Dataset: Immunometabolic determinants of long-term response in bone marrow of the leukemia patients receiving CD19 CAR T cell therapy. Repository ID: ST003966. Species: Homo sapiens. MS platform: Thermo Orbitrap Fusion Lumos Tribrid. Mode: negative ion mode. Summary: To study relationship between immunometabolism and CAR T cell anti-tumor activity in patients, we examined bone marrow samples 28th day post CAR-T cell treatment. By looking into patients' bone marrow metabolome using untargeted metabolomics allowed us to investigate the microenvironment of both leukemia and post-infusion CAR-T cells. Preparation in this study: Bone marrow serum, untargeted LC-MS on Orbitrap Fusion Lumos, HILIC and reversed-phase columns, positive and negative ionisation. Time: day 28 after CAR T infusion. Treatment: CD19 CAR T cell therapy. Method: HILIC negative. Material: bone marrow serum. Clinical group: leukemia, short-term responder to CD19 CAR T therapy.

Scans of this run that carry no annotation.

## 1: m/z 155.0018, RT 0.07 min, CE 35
59.0134 100

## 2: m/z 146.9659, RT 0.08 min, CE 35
61.9879 100

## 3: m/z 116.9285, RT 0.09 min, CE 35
100.9254 100
59.0134 28
73.0292 4

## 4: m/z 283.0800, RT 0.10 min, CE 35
283.0794 100
59.0134 22
268.0561 19
265.2525 14
61.9880 14

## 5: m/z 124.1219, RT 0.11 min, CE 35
124.1212 100
41.9981 36
66.0346 13
61.9881 11
41.0386 6
79.9570 6
73.9175 5

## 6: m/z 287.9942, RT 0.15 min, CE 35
59.0134 100
203.9722 3

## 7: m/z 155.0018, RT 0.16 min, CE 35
59.0134 100

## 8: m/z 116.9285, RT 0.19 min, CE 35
100.9254 100
59.0134 31

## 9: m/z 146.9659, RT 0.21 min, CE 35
61.9879 100

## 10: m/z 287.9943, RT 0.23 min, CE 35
59.0134 100
143.9514 3
203.9722 3

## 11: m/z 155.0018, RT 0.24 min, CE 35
59.0134 100

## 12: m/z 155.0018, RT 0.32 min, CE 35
59.0134 100

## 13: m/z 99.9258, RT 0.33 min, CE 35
59.0134 100

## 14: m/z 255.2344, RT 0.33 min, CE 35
255.2326 100
154.9470 12
59.0135 4
172.9575 2
79.9570 1
116.9280 1
51.9109 1
61.9882 1
195.8435 1
153.0405 1

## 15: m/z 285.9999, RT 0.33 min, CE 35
59.0134 100
116.9279 4
141.9568 3
100.9331 3

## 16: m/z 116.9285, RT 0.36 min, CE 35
99.9253 100
116.9279 57

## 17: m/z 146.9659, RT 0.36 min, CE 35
61.9880 100

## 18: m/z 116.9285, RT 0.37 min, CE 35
100.9254 100
59.0134 23

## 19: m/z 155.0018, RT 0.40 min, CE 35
59.0134 100

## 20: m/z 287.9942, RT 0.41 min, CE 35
59.0134 100
143.9513 4
203.9722 3

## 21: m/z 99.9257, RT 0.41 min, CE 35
59.0134 100

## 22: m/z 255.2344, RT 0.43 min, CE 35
116.9279 100
61.9880 52
59.0134 38
99.9254 30
238.9496 23
219.8448 19
155.9466 19
206.0274 17
47.9835 17
63.0283 16

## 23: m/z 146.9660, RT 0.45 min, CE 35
61.9879 100

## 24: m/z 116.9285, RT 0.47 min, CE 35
100.9254 100
59.0134 26

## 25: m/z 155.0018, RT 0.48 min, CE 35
59.0134 100

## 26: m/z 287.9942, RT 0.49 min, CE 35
59.0134 100
143.9513 3
203.9722 3

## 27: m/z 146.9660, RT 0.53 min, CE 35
61.9879 100

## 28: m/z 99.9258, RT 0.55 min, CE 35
59.0134 100

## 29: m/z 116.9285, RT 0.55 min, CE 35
100.9254 100
59.0134 26

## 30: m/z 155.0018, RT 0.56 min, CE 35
59.0134 100

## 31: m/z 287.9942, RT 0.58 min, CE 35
59.0134 100
143.9513 3
203.9722 3

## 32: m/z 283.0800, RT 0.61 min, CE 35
283.0792 100
268.0557 31
59.0134 22
80.9649 17
61.9880 16
113.0960 7
144.8677 7

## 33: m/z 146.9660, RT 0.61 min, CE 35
61.9879 100

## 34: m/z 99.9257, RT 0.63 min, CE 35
59.0134 100

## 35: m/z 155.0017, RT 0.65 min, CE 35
59.0134 100

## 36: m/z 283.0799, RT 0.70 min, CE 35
283.0793 100
268.0561 30
59.0134 25
79.9571 23
61.9880 15
80.9648 10
47.9733 9
51.9868 7

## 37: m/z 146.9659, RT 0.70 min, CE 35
61.9879 100

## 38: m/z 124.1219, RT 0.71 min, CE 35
124.1213 100
41.9981 42
61.9880 10
94.0294 10
55.9743 5

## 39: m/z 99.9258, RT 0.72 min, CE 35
59.0134 100

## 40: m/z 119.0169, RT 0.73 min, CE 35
59.0134 100

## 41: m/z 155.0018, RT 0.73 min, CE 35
59.0134 100

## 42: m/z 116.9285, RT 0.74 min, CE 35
99.9252 100
116.9279 59

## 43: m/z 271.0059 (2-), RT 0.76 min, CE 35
79.9569 100
231.0266 21
382.0961 20
80.9647 17
271.0049 16
191.0484 6
381.0886 5
96.9596 5
231.5283 5
383.0997 4
200.0471 3

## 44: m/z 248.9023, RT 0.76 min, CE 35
248.9012 100
68.9954 46
79.9569 31
154.0088 30
169.0321 27
112.9851 23
176.9668 17
61.9879 16
183.9411 11
80.9648 8
92.0263 8
154.9727 6

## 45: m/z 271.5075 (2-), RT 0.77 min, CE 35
79.9569 100
80.9647 16
382.0961 15
231.0267 14
191.0484 5
96.9596 5
232.0253 5
381.0887 4
384.0940 3
231.5283 3
200.0470 3

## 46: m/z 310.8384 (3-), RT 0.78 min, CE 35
310.8379 100
266.8475 74
183.0114 67
184.0193 20
78.9185 18
80.9164 18
186.9216 10
184.9236 10
292.8270 8
156.9289 6
158.9268 5

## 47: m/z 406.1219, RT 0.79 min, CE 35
178.1230 100
365.0935 55
79.9569 44
366.1011 27
148.0523 21
228.0089 17
406.1265 15
147.0445 11
337.0991 7
326.1750 5
201.0548 3
388.1097 3

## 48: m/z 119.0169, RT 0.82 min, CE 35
59.0134 100

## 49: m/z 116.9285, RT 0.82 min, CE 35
99.9252 100
116.9279 58

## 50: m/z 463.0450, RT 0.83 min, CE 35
383.0860 100
463.0434 21
381.0887 16
225.0547 14
365.0750 9
79.9568 8
355.0911 7
345.1123 7
174.0315 7
197.0599 7
155.0076 6
201.0549 6
133.0288 6
199.0390 6
227.0704 6
384.0889 5
171.0442 4
175.0392 4

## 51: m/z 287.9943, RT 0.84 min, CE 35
59.0134 100
203.9722 3
143.9514 3

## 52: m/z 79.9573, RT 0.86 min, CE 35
79.9569 100
63.9620 1
55.0000 1
49.9391 1

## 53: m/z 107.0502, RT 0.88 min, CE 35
93.0297 100
96.0532 97
42.9646 50
58.0381 41

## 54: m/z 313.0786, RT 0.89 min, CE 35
91.0216 100
74.9903 22
93.0008 11

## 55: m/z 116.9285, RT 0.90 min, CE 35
99.9253 100
116.9279 55

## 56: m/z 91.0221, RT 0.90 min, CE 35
74.9903 100
59.9669 84
91.0216 13

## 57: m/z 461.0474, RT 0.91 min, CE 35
381.0885 100
461.0457 19
225.0549 11
363.0781 8
353.0939 7
174.0315 6
79.9569 6
153.0106 6
197.0600 5
345.1121 5
133.0289 5
201.0549 4
227.0706 4
382.0920 4
199.0392 4
173.0237 3

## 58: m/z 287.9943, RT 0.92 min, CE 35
59.0134 100
203.9722 4
143.9514 3

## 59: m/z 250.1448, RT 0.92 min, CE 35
250.1445 100
80.9165 7
79.9571 6
78.9185 5
45.9931 5
157.9790 3
117.9839 2

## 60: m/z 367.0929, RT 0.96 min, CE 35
96.9596 100
98.9554 49
98.9637 9
297.1040 4
